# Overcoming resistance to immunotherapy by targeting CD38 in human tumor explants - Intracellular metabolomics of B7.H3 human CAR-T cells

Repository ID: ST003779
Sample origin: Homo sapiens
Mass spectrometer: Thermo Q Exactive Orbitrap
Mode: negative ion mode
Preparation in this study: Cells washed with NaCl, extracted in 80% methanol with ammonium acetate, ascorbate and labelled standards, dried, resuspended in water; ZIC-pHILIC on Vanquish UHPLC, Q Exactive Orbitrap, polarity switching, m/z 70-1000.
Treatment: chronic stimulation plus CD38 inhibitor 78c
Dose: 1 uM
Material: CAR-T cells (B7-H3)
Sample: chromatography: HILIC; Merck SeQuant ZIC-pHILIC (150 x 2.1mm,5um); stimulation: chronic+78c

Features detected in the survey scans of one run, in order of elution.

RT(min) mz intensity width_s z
1.66 742.540 1.9e5 17 1
1.66 818.557 1.8e5 9 -
1.66 806.594 1.7e5 16 -
1.66 844.573 1.7e5 16 -
1.68 397.226 1.2e6 14 1
1.68 671.143 1.1e6 10 1
1.68 323.189 8.0e5 13 -
1.68 529.304 2.7e5 9 -
1.68 499.148 2.0e5 22 1
1.68 136.999 2.0e5 23 -
1.68 455.268 1.9e5 9 -
1.68 337.205 1.9e5 13 -
1.68 854.594 1.8e5 14 -
1.70 763.564 7.6e5 22 1
1.70 313.078 5.7e5 15 1
1.70 367.216 5.5e5 15 1
1.72 121.052 1.2e6 5 -
1.72 171.067 1.0e6 6 -
1.72 159.067 8.4e5 5 -
1.72 130.041 6.6e5 5 -
1.72 281.248 6.5e5 19 1
1.72 175.062 6.4e5 6 -
1.72 189.078 4.6e5 12 -
1.72 201.078 3.8e5 5 -
1.72 214.073 3.7e5 7 -
1.72 297.135 3.6e5 8 -
1.72 216.088 3.4e5 10 -
1.72 228.088 3.3e5 8 -
1.72 269.248 2.6e5 12 -
1.72 315.136 2.6e5 10 -
1.72 403.306 2.3e5 10 -
1.72 179.057 2.1e5 10 -
1.72 204.089 2.0e5 10 -
1.72 283.277 1.9e5 15 -
1.72 242.104 1.9e5 7 -
1.72 239.104 1.7e5 16 -
1.72 237.089 1.7e5 13 -
1.72 205.073 1.6e5 10 -
1.72 217.073 1.6e5 10 -
1.72 203.093 1.6e5 7 -
1.74 323.168 4.5e5 10 -
1.74 281.134 2.6e5 10 -
1.74 311.187 2.3e5 12 -
1.74 794.558 1.6e5 14 -
1.76 341.179 4.4e5 12 1
1.76 339.163 3.3e5 12 -
1.76 369.980 2.7e5 8 -
1.76 255.246 2.6e5 15 -
1.76 472.120 1.8e5 15 -
1.76 686.423 1.8e5 12 -
1.76 275.168 1.7e5 13 -
1.76 872.603 1.7e5 19 -
1.77 309.153 1.0e6 13 1
1.77 232.924 6.9e5 8 -
1.77 280.952 6.5e5 8 -
1.77 325.147 4.6e5 12 1
1.77 385.178 4.6e5 15 1
1.77 269.121 4.1e5 9 -
1.77 277.144 3.3e5 20 -
1.77 183.011 3.2e5 14 -
1.77 311.133 3.2e5 10 -
1.77 672.405 2.8e5 10 1
1.77 307.137 2.1e5 12 -
1.77 255.244 2.1e5 20 -
1.77 241.217 1.8e5 23 -
1.77 337.145 1.7e5 10 -
1.79 283.137 1.4e6 12 1
1.79 295.137 1.1e6 10 1
1.79 279.123 9.7e5 16 1
1.79 327.163 6.9e5 9 1
1.79 227.201 6.6e5 19 1
1.79 269.211 5.9e5 14 1
1.79 248.079 3.7e5 9 -
1.79 269.085 3.2e5 9 -
1.79 355.167 2.9e5 13 -
1.79 240.058 2.7e5 12 -
1.79 209.085 2.6e5 6 -
1.79 249.152 2.4e5 10 -
1.79 133.066 2.4e5 15 -
1.79 283.101 2.4e5 10 -
1.79 293.121 2.2e5 9 -
1.79 447.134 2.0e5 13 -
1.79 265.156 1.7e5 7 -
1.79 329.142 1.6e5 10 -
1.81 471.118 7.2e5 13 -
1.81 485.133 5.6e5 15 1
1.81 257.175 5.3e5 10 -
1.81 313.148 4.5e5 9 -
1.81 281.142 2.3e5 12 -
1.81 269.130 1.7e5 9 -
1.83 223.028 9.0e5 14 -
1.83 255.069 4.4e5 8 -
1.83 267.105 2.6e5 8 -
1.85 216.124 1.3e6 12 1
1.85 271.227 2.7e5 16 -
1.85 205.159 2.0e5 22 -
1.85 225.072 1.7e5 9 -
1.87 133.052 1.5e6 5 -
1.87 159.067 1.5e6 5 -
1.87 118.041 1.3e6 5 -
1.87 147.067 1.1e6 5 -
1.87 189.078 1.1e6 5 -
1.87 150.067 1.1e6 5 -
1.87 202.073 1.0e6 6 -
1.87 120.056 1.0e6 5 -
1.87 130.041 9.3e5 5 -
1.87 186.078 8.8e5 5 -
1.87 108.020 8.7e5 5 -
1.87 177.078 8.7e5 5 -
1.87 173.083 8.4e5 6 -
1.87 162.067 8.0e5 5 -
1.87 82.041 7.7e5 5 -
1.87 187.062 7.3e5 5 -
1.87 198.078 7.2e5 5 -
1.87 200.094 7.2e5 6 -
1.87 161.047 7.0e5 5 -
1.87 149.046 6.9e5 5 -
1.87 135.067 6.6e5 6 -
1.87 216.089 6.6e5 6 -
1.87 172.062 6.2e5 5 -
1.87 214.073 6.0e5 5 -
1.87 146.072 5.9e5 6 -
1.87 138.067 5.7e5 7 -
1.87 225.089 5.6e5 8 -
1.87 160.051 5.4e5 5 -
1.87 91.030 5.4e5 6 -
1.87 173.046 5.4e5 5 -
1.87 95.025 5.4e5 5 -
1.87 184.062 5.3e5 7 -
1.87 105.045 5.2e5 5 -
1.87 201.078 5.1e5 5 -
1.87 166.062 5.1e5 7 -
1.87 90.009 5.0e5 5 -
1.87 199.170 4.8e5 15 -
1.87 110.036 4.7e5 5 -
1.87 121.040 4.6e5 5 -
1.87 144.056 4.5e5 7 -
1.87 190.073 4.4e5 8 -
1.87 152.046 4.4e5 8 -
1.87 133.040 4.3e5 5 -
1.87 228.089 4.3e5 7 -
1.87 178.062 4.2e5 9 -
1.87 146.036 4.2e5 5 -
1.87 164.046 4.0e5 5 -
1.87 135.056 3.7e5 5 -
1.87 255.099 3.7e5 10 -
1.87 93.009 3.7e5 10 -
1.87 137.035 3.6e5 5 -
1.87 243.099 3.6e5 12 -
1.87 139.051 3.6e5 12 -
1.87 174.067 3.5e5 9 -
1.87 151.062 3.5e5 12 -
1.87 191.093 3.5e5 9 -
1.87 210.078 3.5e5 5 -
1.87 212.094 3.5e5 8 -
1.87 158.047 3.4e5 5 -
1.87 185.083 3.4e5 6 -
1.87 125.035 3.3e5 6 -
1.87 230.104 3.3e5 12 -
1.87 97.040 3.3e5 5 -
1.87 111.020 3.3e5 6 -
1.87 92.025 3.2e5 6 -
1.87 241.084 2.9e5 10 -
1.87 211.073 2.8e5 8 -
1.87 203.057 2.8e5 3 -
1.87 229.084 2.8e5 8 -
1.87 117.020 2.7e5 5 -
1.87 108.056 2.7e5 5 -
1.87 123.020 2.7e5 5 -
1.87 213.089 2.6e5 8 -
1.87 113.035 2.5e5 5 -
1.87 226.073 2.5e5 12 -
1.87 183.067 2.5e5 10 -
1.87 223.073 2.3e5 8 -
1.87 188.093 2.0e5 12 -
1.87 251.105 1.9e5 7 -
1.87 253.084 1.9e5 8 -
1.87 224.093 1.7e5 23 -
1.89 241.053 5.7e5 8 1
1.91 222.040 6.3e5 10 -
1.93 185.154 6.3e5 10 1
1.93 367.064 1.8e5 7 -
1.93 253.144 1.7e5 13 -
1.95 299.114 6.2e5 12 1
1.95 329.125 5.7e5 13 1
1.95 209.094 2.6e5 7 -
1.95 401.110 2.6e5 22 -
1.95 433.030 2.2e5 8 -
1.97 166.040 5.8e5 7 -
1.97 149.009 5.4e5 7 -
1.97 498.289 3.0e5 12 -
1.99 227.038 7.2e5 7 1
1.99 201.113 4.2e5 8 -
1.99 155.107 2.0e5 15 -
2.01 507.056 9.1e5 10 1
2.01 667.191 6.8e5 7 1
2.01 417.073 4.3e5 8 -
2.01 355.073 3.0e5 8 -
2.01 221.081 1.8e5 14 -
2.03 177.092 2.9e5 10 -
2.03 117.034 2.6e5 8 -
2.03 422.185 1.7e5 12 -
2.05 243.088 4.8e5 17 -
2.05 249.088 4.1e5 9 1
2.05 403.020 3.1e5 8 -
2.05 199.043 2.1e5 7 -
2.07 173.118 1.7e5 13 -
2.08 307.112 8.2e5 9 1
2.08 177.067 5.4e5 10 -
2.10 341.281 8.4e5 13 1
2.10 225.007 4.7e5 8 -
2.10 265.082 4.0e5 12 -
2.10 141.092 3.6e5 13 -
2.10 317.041 3.1e5 12 -
2.10 448.306 2.2e5 10 -
2.12 219.077 8.4e5 10 1
2.12 189.067 6.4e5 8 -
2.12 185.118 2.3e5 14 -
2.12 180.030 2.2e5 12 -
2.12 102.056 1.9e5 17 -
2.12 209.009 1.7e5 15 -
2.14 187.007 1.3e6 7 -
2.14 213.022 9.8e5 6 -
2.14 247.119 4.1e5 8 -
2.14 170.028 2.2e5 10 -
2.16 301.130 1.2e6 7 -
2.16 245.104 9.6e5 8 -
2.16 403.126 8.4e5 6 -
2.16 171.102 8.3e5 9 -
2.16 83.025 4.9e5 319 -
2.16 255.088 3.2e5 6 -
2.16 479.094 2.6e5 6 -
2.16 111.045 2.6e5 7 -
2.16 215.110 2.2e5 3 -
2.16 285.125 2.1e5 6 -
2.16 271.119 2.0e5 10 -
2.16 419.121 1.9e5 9 -
2.16 159.084 1.8e5 6 -
2.16 179.082 1.7e5 12 -
2.18 477.118 1.1e6 8 -
2.18 301.120 1.0e6 7 1
2.18 246.088 7.0e5 7 -
2.18 258.119 6.0e5 5 -
2.18 267.062 5.4e5 5 -
2.18 175.024 5.2e5 9 -
2.18 221.154 5.1e5 7 -
2.18 157.087 4.4e5 8 -
2.18 331.141 4.4e5 9 -
2.18 204.077 4.2e5 6 -
2.18 207.077 3.9e5 10 -
2.18 164.059 3.8e5 8 -
2.18 221.125 3.1e5 5 -
2.18 263.067 2.9e5 14 -
2.18 127.076 2.8e5 7 -
2.18 247.072 2.7e5 9 -
2.18 287.114 2.6e5 8 -
2.18 258.088 2.2e5 6 -
2.18 318.073 2.1e5 12 -
2.18 262.083 2.1e5 8 -
2.18 312.072 2.0e5 7 -
2.18 261.098 2.0e5 7 -
2.18 221.056 1.9e5 16 -
2.18 345.122 1.6e5 7 -
2.20 202.073 1.5e6 5 -
2.20 232.924 1.4e6 5 -
2.20 186.078 1.4e6 5 -
2.20 120.056 1.4e6 5 -
2.20 187.062 1.3e6 5 -
2.20 198.078 1.3e6 6 -
2.20 160.051 1.3e6 5 -
2.20 173.083 1.3e6 5 -
2.20 172.063 1.2e6 5 -
2.20 200.094 1.2e6 6 -
2.20 214.073 1.2e6 5 -
2.20 225.089 1.2e6 5 -
2.20 177.078 1.2e6 5 -
2.20 150.067 1.2e6 5 -
2.20 161.047 1.1e6 5 -
2.20 201.078 1.1e6 5 -
2.20 163.051 1.1e6 12 -
2.20 108.020 1.1e6 5 -
2.20 216.089 1.0e6 5 -
2.20 210.078 1.0e6 5 -
2.20 228.089 9.8e5 5 -
2.20 149.047 9.6e5 5 -
2.20 173.046 9.1e5 6 -
2.20 119.025 8.9e5 5 -
2.20 105.046 8.7e5 10 -
2.20 124.051 8.6e5 5 -
2.20 241.084 8.3e5 5 -
2.20 158.047 8.2e5 6 -
2.20 179.057 8.2e5 5 -
2.20 144.056 7.9e5 5 -
2.20 146.072 7.8e5 5 -
2.20 160.062 7.6e5 3 -
2.20 183.067 7.5e5 6 -
2.20 184.062 7.3e5 6 -
2.20 135.067 7.2e5 5 -
2.20 185.083 7.2e5 5 -
2.20 191.093 7.1e5 3 -
2.20 174.067 7.0e5 6 -
2.20 190.073 6.9e5 5 -
2.20 191.057 6.9e5 5 -
2.20 255.099 6.7e5 3 -
2.20 164.046 6.6e5 5 -
2.20 203.093 6.6e5 3 -
2.20 205.073 6.5e5 6 -
2.20 178.062 6.5e5 5 -
2.20 146.036 6.5e5 5 -
2.20 138.067 6.4e5 3 -
2.20 193.073 6.0e5 3 -
2.20 174.078 6.0e5 3 -
2.20 166.062 5.9e5 7 -
2.20 188.058 5.9e5 5 -
2.20 152.046 5.9e5 5 -
2.20 207.088 5.9e5 5 -
2.20 277.083 5.9e5 8 -
2.20 211.073 5.9e5 5 -
2.20 223.073 5.8e5 6 -
2.20 199.062 5.6e5 6 -
2.20 212.094 5.5e5 6 -
2.20 230.104 5.5e5 3 -
2.20 239.104 5.5e5 3 -
2.20 196.062 5.5e5 6 -
2.20 139.051 5.5e5 5 -
2.20 242.104 5.5e5 6 -
2.20 232.083 5.5e5 5 -
2.20 200.057 5.4e5 5 -
2.20 191.046 5.4e5 16 -
2.20 82.041 5.3e5 7 -
2.20 204.089 5.2e5 3 -
2.20 217.084 5.2e5 6 -
2.20 217.072 5.1e5 7 -
2.20 161.083 5.1e5 3 -
2.20 226.073 5.0e5 5 -
2.20 159.031 5.0e5 6 -
2.20 151.062 5.0e5 7 -
2.20 123.020 5.0e5 9 -
2.20 213.089 5.0e5 5 -
2.20 370.868 4.9e5 9 -
2.20 176.046 4.9e5 5 -
2.20 269.115 4.9e5 3 -
2.20 215.093 4.9e5 5 -
2.20 244.083 4.8e5 3 -
2.20 169.052 4.8e5 5 -
2.20 158.036 4.8e5 6 -
2.20 203.057 4.7e5 5 -
2.20 176.083 4.7e5 7 -
2.20 164.083 4.6e5 5 -
2.20 215.105 4.6e5 5 -
2.20 264.099 4.6e5 5 -
2.20 149.060 4.5e5 5 -
2.20 276.099 4.5e5 6 -
2.20 116.025 4.4e5 5 -
2.20 81.046 4.3e5 36 -
2.20 218.093 4.3e5 8 -
2.20 125.035 4.2e5 9 -
2.20 150.031 4.2e5 5 -
2.20 240.089 4.2e5 3 -
2.20 135.020 4.1e5 6 -
2.20 158.072 4.1e5 5 -
2.20 214.109 4.1e5 5 -
2.20 108.056 4.1e5 6 -
2.20 185.046 4.1e5 6 -
2.20 120.020 4.1e5 5 -
2.20 257.115 4.0e5 5 -
2.20 213.078 4.0e5 6 -
2.20 248.103 4.0e5 7 -
2.20 219.088 4.0e5 3 -
2.20 329.092 4.0e5 5 -
2.20 268.094 3.9e5 5 -
2.20 199.074 3.9e5 8 -
2.20 218.104 3.9e5 3 -
2.20 110.036 3.9e5 5 -
2.20 294.110 3.8e5 6 -
2.20 156.056 3.8e5 3 -
2.20 246.099 3.8e5 3 -
2.20 190.062 3.8e5 5 -
2.20 253.084 3.8e5 6 -
2.20 111.020 3.7e5 7 -
2.20 252.100 3.7e5 3 -
2.20 137.072 3.6e5 7 -
2.20 321.072 3.6e5 19 -
2.20 258.099 3.6e5 3 -
2.20 95.025 3.6e5 16 -
2.20 230.068 3.6e5 3 -
2.20 282.110 3.5e5 3 -
2.20 231.088 3.5e5 6 -
2.20 180.078 3.5e5 5 -
2.20 347.136 3.4e5 8 -
2.20 251.104 3.3e5 6 -
2.20 192.077 3.3e5 5 -
2.20 266.115 3.3e5 5 -
2.20 172.051 3.3e5 7 -
2.20 117.020 3.2e5 6 -
2.20 227.104 3.2e5 3 -
2.20 197.056 3.1e5 9 -
2.20 155.036 3.1e5 9 -
2.20 140.046 3.1e5 5 -
2.20 167.057 3.0e5 8 -
